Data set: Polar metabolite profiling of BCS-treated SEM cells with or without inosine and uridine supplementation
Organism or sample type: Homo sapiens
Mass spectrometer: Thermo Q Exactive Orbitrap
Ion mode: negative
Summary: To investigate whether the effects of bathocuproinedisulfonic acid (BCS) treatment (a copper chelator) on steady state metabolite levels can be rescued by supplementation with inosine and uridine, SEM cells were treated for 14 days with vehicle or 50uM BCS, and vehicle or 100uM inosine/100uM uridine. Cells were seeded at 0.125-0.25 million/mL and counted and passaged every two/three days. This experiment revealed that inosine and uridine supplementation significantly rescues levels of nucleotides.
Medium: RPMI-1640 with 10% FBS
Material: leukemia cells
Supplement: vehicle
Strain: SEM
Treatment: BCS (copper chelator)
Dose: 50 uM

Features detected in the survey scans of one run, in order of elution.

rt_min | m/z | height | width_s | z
7.80 | 201.052 | 3.4e5 | 9 | -
7.80 | 163.062 | 3.0e5 | 23 | -
7.80 | 183.014 | 3.0e5 | 13 | -
7.80 | 411.078 | 2.8e5 | 17 | -
7.80 | 167.036 | 2.6e5 | 8 | -
7.82 | 348.062 | 1.5e6 | 21 | -
7.82 | 383.064 | 1.3e6 | 22 | -
7.82 | 346.056 | 1.2e6 | 17 | -
7.82 | 263.041 | 6.2e5 | 10 | -
7.82 | 199.806 | 5.0e5 | 16 | -
7.82 | 162.840 | 4.8e5 | 21 | -
7.82 | 217.030 | 4.4e5 | 28 | -
7.82 | 160.843 | 4.2e5 | 29 | -
7.82 | 382.067 | 4.0e5 | 21 | -
7.82 | 223.000 | 2.5e5 | 17 | -
7.82 | 327.057 | 2.2e5 | 18 | -
7.82 | 382.079 | 2.2e5 | 8 | -
7.84 | 432.024 | 4.4e5 | 7 | -
7.86 | 255.992 | 1.0e6 | 10 | -
7.86 | 439.090 | 5.9e5 | 13 | 1
7.86 | 381.084 | 4.4e5 | 22 | -
7.86 | 402.014 | 3.8e5 | 8 | -
7.86 | 465.069 | 3.7e5 | 14 | -
7.86 | 157.125 | 2.0e5 | 13 | -
7.86 | 422.003 | 1.4e5 | 8 | -
7.87 | 331.048 | 5.4e5 | 18 | -
7.87 | 88.040 | 3.8e5 | 25 | -
7.87 | 437.074 | 2.8e5 | 8 | -
7.87 | 363.074 | 2.2e5 | 9 | -
7.87 | 438.093 | 1.4e5 | 8 | -
7.87 | 513.090 | 1.3e5 | 8 | -
7.89 | 383.985 | 4.6e5 | 12 | -
7.89 | 306.052 | 4.3e5 | 8 | -
7.89 | 495.079 | 3.6e5 | 40 | -
7.89 | 350.975 | 2.6e5 | 9 | -
7.89 | 380.052 | 2.5e5 | 12 | -
7.89 | 276.987 | 2.2e5 | 13 | -
7.89 | 158.995 | 1.7e5 | 8 | -
7.89 | 409.079 | 1.4e5 | 8 | -
7.89 | 153.994 | 1.2e5 | 9 | -
7.91 | 139.986 | 3.3e5 | 13 | -
7.91 | 272.944 | 2.6e5 | 13 | -
7.91 | 170.010 | 1.8e5 | 8 | -
7.91 | 341.063 | 1.1e5 | 10 | -
7.91 | 387.067 | 7.9e4 | 5 | -
7.93 | 698.081 | 5.2e5 | 18 | 1
7.93 | 453.088 | 2.4e5 | 15 | -
7.93 | 395.083 | 2.0e5 | 12 | -
7.93 | 224.763 | 1.6e5 | 8 | -
7.93 | 483.080 | 1.1e5 | 8 | -
7.95 | 461.074 | 9.7e5 | 15 | -
7.95 | 540.053 | 9.3e5 | 14 | -
7.95 | 127.053 | 4.8e5 | 5 | -
7.95 | 407.063 | 4.5e5 | 15 | -
7.95 | 256.949 | 4.4e5 | 13 | -
7.95 | 254.951 | 3.5e5 | 10 | -
7.95 | 576.031 | 2.9e5 | 13 | -
7.95 | 222.765 | 2.7e5 | 6 | -
7.95 | 275.013 | 2.6e5 | 22 | -
7.95 | 389.053 | 2.5e5 | 10 | -
7.95 | 270.946 | 2.3e5 | 13 | -
7.95 | 242.176 | 1.9e5 | 12 | -
7.95 | 410.960 | 1.7e5 | 12 | -
7.95 | 305.032 | 1.7e5 | 9 | -
7.95 | 160.026 | 1.1e5 | 6 | -
7.97 | 662.103 | 1.3e6 | 12 | 1
7.97 | 80.965 | 7.3e5 | 20 | -
7.97 | 419.064 | 4.0e5 | 16 | -
7.97 | 377.072 | 2.9e5 | 6 | -
7.97 | 417.048 | 2.7e5 | 7 | -
7.97 | 460.078 | 2.4e5 | 12 | -
7.97 | 166.056 | 2.4e5 | 9 | -
7.97 | 108.013 | 1.7e5 | 9 | -
7.97 | 144.032 | 1.6e5 | 12 | -
7.97 | 333.027 | 1.5e5 | 9 | -
7.97 | 218.031 | 1.4e5 | 9 | -
7.97 | 444.046 | 1.1e5 | 6 | -
7.99 | 169.015 | 1.4e6 | 12 | -
7.99 | 151.005 | 7.3e5 | 10 | -
7.99 | 146.047 | 2.7e5 | 20 | -
7.99 | 226.019 | 2.7e5 | 13 | -
7.99 | 122.026 | 2.4e5 | 13 | -
7.99 | 320.051 | 2.4e5 | 9 | -
7.99 | 179.057 | 2.2e5 | 5 | -
7.99 | 178.816 | 1.6e5 | 7 | -
8.01 | 445.043 | 4.6e5 | 9 | -
8.01 | 317.032 | 4.3e5 | 10 | -
8.01 | 259.977 | 2.1e5 | 13 | -
8.01 | 136.042 | 1.8e5 | 9 | -
8.01 | 541.056 | 1.8e5 | 10 | -
8.03 | 335.062 | 1.1e6 | 14 | -
8.03 | 127.053 | 9.2e5 | 7 | -
8.03 | 408.059 | 7.5e5 | 24 | -
8.03 | 392.052 | 7.3e5 | 7 | -
8.03 | 479.084 | 7.0e5 | 12 | -
8.03 | 421.062 | 6.8e5 | 10 | -
8.03 | 346.046 | 6.7e5 | 8 | -
8.03 | 165.021 | 5.2e5 | 7 | -
8.03 | 251.077 | 4.2e5 | 10 | -
8.03 | 390.048 | 4.0e5 | 9 | -
